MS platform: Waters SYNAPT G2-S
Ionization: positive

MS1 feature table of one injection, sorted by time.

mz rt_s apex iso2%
489.408 1020 5.5e2 -
450.344 1020 1.1e3 -
478.267 1020 6.5e2 -
588.385 1020 5.3e2 -
563.346 1020 8.1e2 -
433.257 1020 6.0e2 -
504.259 1022 7.5e2 -
294.694 1022 5.0e2 -
412.285 1023 4.2e4 3
430.296 1023 2.7e4 3
466.317 1023 1.6e4 4
448.306 1023 9.1e3 5
488.298 1023 8.9e3 -
948.653 1023 7.7e3 -
504.265 1023 3.9e3 6
489.300 1023 2.2e3 -
483.341 1023 8.4e2 -
524.369 1026 9.2e3 4
337.253 1026 6.4e3 -
319.242 1026 2.2e3 -
209.133 1026 1.7e3 -
981.609 1026 1.2e3 -
179.086 1026 6.3e2 -
277.037 1028 7.6e2 -
462.268 1029 3.2e4 6
533.325 1029 1.1e4 8
516.299 1029 8.6e3 6
480.278 1029 8.6e3 8
498.289 1029 7.3e3 11
538.282 1029 1.4e3 -
277.040 1029 7.4e2 -
473.826 1029 6.0e2 -
554.246 1029 2.8e3 13
1048.613 1029 6.9e2 -
332.729 1029 6.4e2 -
560.263 1029 5.1e2 -
473.323 1030 1.2e3 -
374.256 1031 1.3e3 -
332.228 1031 1.3e3 -
388.253 1031 1.2e3 -
395.262 1031 2.7e3 -
317.198 1031 5.7e2 -
372.757 1031 1.2e3 -
374.758 1031 7.1e2 -
451.319 1031 4.9e2 -
633.389 1032 5.6e2 -
396.267 1032 5.6e2 -
294.218 1032 2.5e3 -
182.191 1032 1.5e3 -
588.378 1032 1.1e3 -
433.256 1032 5.0e2 -
550.327 1032 6.2e2 -
500.276 1033 5.8e2 -
434.239 1034 5.9e2 -
450.345 1034 1.2e3 -
463.246 1034 5.3e2 -
550.334 1035 7.4e2 -
373.257 1035 5.3e2 -
478.267 1036 8.0e2 -
351.195 1036 7.6e2 -
381.286 1036 1.5e3 -
199.181 1037 9.6e2 -
338.969 1037 6.8e2 -
280.239 1038 5.8e2 -
316.249 1042 2.1e3 -
279.094 1044 5.3e2 -
463.247 1049 6.7e2 -
373.257 1050 6.7e2 -
285.335 1050 5.5e2 -
549.332 1052 1.7e3 -
564.349 1054 5.2e2 -
434.236 1056 5.0e2 -
433.256 1057 5.1e2 -
332.228 1058 1.1e3 -
388.254 1058 8.6e2 -
374.940 1058 7.0e2 -
633.388 1058 5.1e2 -
432.277 1058 5.6e2 -
452.317 1059 5.0e2 -
355.264 1059 3.9e4 -
431.277 1059 4.5e3 6
839.564 1059 2.3e3 19
507.264 1059 1.6e3 10
468.351 1059 1.1e3 -
375.281 1059 5.8e2 -
605.231 1059 5.5e2 -
834.609 1060 3.1e3 17
817.582 1060 1.7e3 -
391.284 1060 1.5e3 -
337.253 1060 1.2e3 -
474.324 1060 5.8e2 -
426.322 1060 9.2e3 6
374.256 1060 1.4e3 -
396.265 1060 6.4e2 -
373.274 1060 1.5e4 -
467.348 1060 2.4e3 -
377.088 1060 6.3e2 -
319.242 1060 5.7e2 -
588.378 1060 5.6e2 -
277.039 1060 5.2e2 -
